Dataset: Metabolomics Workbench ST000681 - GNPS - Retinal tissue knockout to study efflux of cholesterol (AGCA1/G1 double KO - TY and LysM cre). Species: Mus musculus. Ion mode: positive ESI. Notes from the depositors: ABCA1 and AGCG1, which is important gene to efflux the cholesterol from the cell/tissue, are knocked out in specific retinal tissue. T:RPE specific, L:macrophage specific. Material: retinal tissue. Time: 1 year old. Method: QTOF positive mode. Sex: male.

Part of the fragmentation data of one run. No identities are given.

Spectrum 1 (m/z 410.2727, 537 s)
- Abundant: 366.2654
- Less abundant: 132.1401
- Low abundance: 59.0636	149.0251	150.0286	251.1799	268.2313	279.0934	321.2954	331.2558	366.2111	366.3409

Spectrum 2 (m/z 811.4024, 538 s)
- Abundant: 413.2674	811.4062
- Less abundant: 478.3892	599.5063	709.3809	803.5503
- Low abundance: 184.0733	366.2653	599.5792	803.4224	803.6609	803.6970	803.7433

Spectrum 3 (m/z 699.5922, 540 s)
- Abundant: 647.4590
- Less abundant: 699.5947
- Low abundance: 347.1827	441.2929	495.2659	551.3300	579.5355	601.5176	607.3851	663.4572

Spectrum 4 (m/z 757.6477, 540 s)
- Abundant: 647.4594
- Less abundant: 699.4952	699.5943	757.6534
- Low abundance: 59.0633	347.1772	429.3033	441.2899	579.5309	601.5137	607.3953	663.4541

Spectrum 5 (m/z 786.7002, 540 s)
- Abundant: 762.5955	782.5687
- Less abundant: 184.0735	647.4581	699.5931	786.7034
- Low abundance: 88.1140	577.5137	599.4932	663.4474	699.4975	723.4939	757.5580	757.6450	762.4634	762.6763	782.6998	782.7395

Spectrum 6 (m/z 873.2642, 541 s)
- Abundant: 762.5994	782.5683
- Less abundant: 184.0741	647.4587	699.5870	757.6483	786.6064	873.2565
- Low abundance: 59.0634	599.4949	699.5008	723.4915	757.5661	758.0756	763.0072	786.5350	786.6751	786.7024

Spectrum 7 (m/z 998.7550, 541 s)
- Abundant: 998.7563
- Less abundant: 762.5947
- Low abundance: 184.0731	645.4921	647.4600	699.5003	699.5826	699.6033	723.4791	757.6467	782.5701	786.5106	786.5998	786.7011	815.6901	873.2663	873.7268	939.6771

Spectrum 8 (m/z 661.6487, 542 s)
- Abundant: 301.1413	626.6107
- Less abundant: 596.5971	661.6455
- Low abundance: 346.3366	360.3510	579.2936	579.5341

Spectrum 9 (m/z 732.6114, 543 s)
- Abundant: 666.6036
- Less abundant: 626.6094
- Low abundance: 184.0725	301.1398	551.5031	596.5918	661.5689	661.6473	715.5866	732.6202

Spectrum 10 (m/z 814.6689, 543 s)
- Abundant: 666.5959
- Less abundant: 626.6138	732.5668	814.6600
- Low abundance: 184.0730	197.0803	551.5116	629.5454	661.6492	673.5114	715.5898	732.4355	732.6869	732.8275	763.5203

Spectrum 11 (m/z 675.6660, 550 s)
- Abundant: 360.3514	640.6265	642.4734
- Less abundant: 641.6947	642.0843	642.2996	642.6677	642.8802
- Low abundance: 281.2842	300.3017	359.3467	638.5914	641.9082	642.1205	644.2975	658.6384	675.6652

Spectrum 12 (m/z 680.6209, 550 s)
- Abundant: 680.6193
- Low abundance: 360.3524	551.3264	607.3858	640.6283	645.6415	663.4533	678.4539

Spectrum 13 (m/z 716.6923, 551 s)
- Abundant: 696.5954	716.6915
- Less abundant: 59.0636
- Low abundance: 581.5446	680.6149

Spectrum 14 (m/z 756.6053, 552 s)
- Abundant: 683.6289	756.6057
- Less abundant: 643.6367	696.5834
- Low abundance: 337.2427	355.2513	373.2650	397.2922	641.6305	642.6297	678.6804	703.5694	703.6938

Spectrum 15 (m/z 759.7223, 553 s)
- Abundant: 756.6057
- Less abundant: 355.2516	643.6398	683.6246	696.5806
- Low abundance: 102.0927	102.1285	337.2402	373.2601	640.6286	703.6917	759.7304

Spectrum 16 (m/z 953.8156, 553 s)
- Abundant: 640.6266	675.6641
- Less abundant: 279.1593	756.6044	953.8118
- Low abundance: 149.0233	205.0863	360.3524	643.6368	658.6411	683.6279	696.5828	759.5986	759.7176

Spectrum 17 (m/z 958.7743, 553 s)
- Abundant: 680.6199
- Less abundant: 301.1415	640.6287	958.7718
- Low abundance: 279.1595	675.6647	953.8088

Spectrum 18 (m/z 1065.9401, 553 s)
- Abundant: 391.2843	680.6207
- Less abundant: 301.1414	640.6265	675.6639	958.7715	1065.9386
- Low abundance: 149.0235	167.0340	279.1593	360.3552

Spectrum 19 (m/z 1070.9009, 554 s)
- Abundant: 413.2656	680.6180	1070.8966
- Less abundant: 391.2840	640.6280
- Low abundance: 675.6635	958.7717	1065.9446

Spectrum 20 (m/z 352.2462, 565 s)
- Abundant: 74.0982	130.1590
- Low abundance: 59.0559	88.1151	115.0780

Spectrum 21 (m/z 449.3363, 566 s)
- Abundant: 59.0632
- Less abundant: 352.3584	449.3376
- Low abundance: 130.1595	352.2509

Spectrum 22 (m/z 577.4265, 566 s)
- Abundant: 197.0806	352.3600	449.3364	577.4278
- Less abundant: 352.2427	509.3593	509.3820
- Low abundance: 177.1662	189.1612	265.2581	282.1698	393.3539	413.2732	449.2560	449.2927	449.4789	545.5543	559.5579

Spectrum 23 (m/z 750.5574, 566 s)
- Abundant: 712.6454	750.5535
- Less abundant: 88.1141	197.0803	439.3785	449.3379	467.4090	495.4382	509.3647	577.4244	577.5125
- Low abundance: 352.3594	411.3458	523.4602	551.5090	577.3970	577.5916	712.5267

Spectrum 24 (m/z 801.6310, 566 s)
- Abundant: 750.5571	801.6347
- Less abundant: 495.4428	577.4269	577.5184	712.6497
- Low abundance: 197.0819	219.1748	352.2329	352.3600	411.3404	439.3825	449.3435	467.4142	509.3614	551.4993	715.6335	733.7333

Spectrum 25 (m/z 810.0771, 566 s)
- Abundant: 801.6353
- Less abundant: 712.6456	750.5576
- Low abundance: 219.1737	411.3472	439.3756	449.3385	467.4110	495.4407	523.4703	551.5175	577.4200	577.5208	750.7451	801.5533	801.7782	802.1059	802.1482

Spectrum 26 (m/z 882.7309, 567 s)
- Abundant: 801.6365	882.7324
- Less abundant: 88.1134	750.5615
- Low abundance: 439.3800	449.3460	467.4002	495.4380	577.4283	577.5148	577.5350	697.5250	712.6520	801.5699	801.7183	801.7673	810.1011	810.5972

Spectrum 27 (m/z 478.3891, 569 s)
- Abundant: 88.1139
- Less abundant: 478.3884
- Low abundance: 366.2655	399.2532

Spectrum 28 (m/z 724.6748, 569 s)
- Abundant: 478.3893	724.6818
- Low abundance: 325.3105	361.2758	366.2643	399.2484	399.3150	706.7063

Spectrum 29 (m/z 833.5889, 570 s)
- Abundant: 478.3897	724.6835	833.5820
- Low abundance: 184.0741	325.3076	361.2770	366.2653	399.2348	399.3332	440.4076	706.7184	724.5040	724.5618

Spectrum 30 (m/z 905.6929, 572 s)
- Abundant: 905.6982
- Less abundant: 836.5423
- Low abundance: 651.5307	695.5021	836.8033
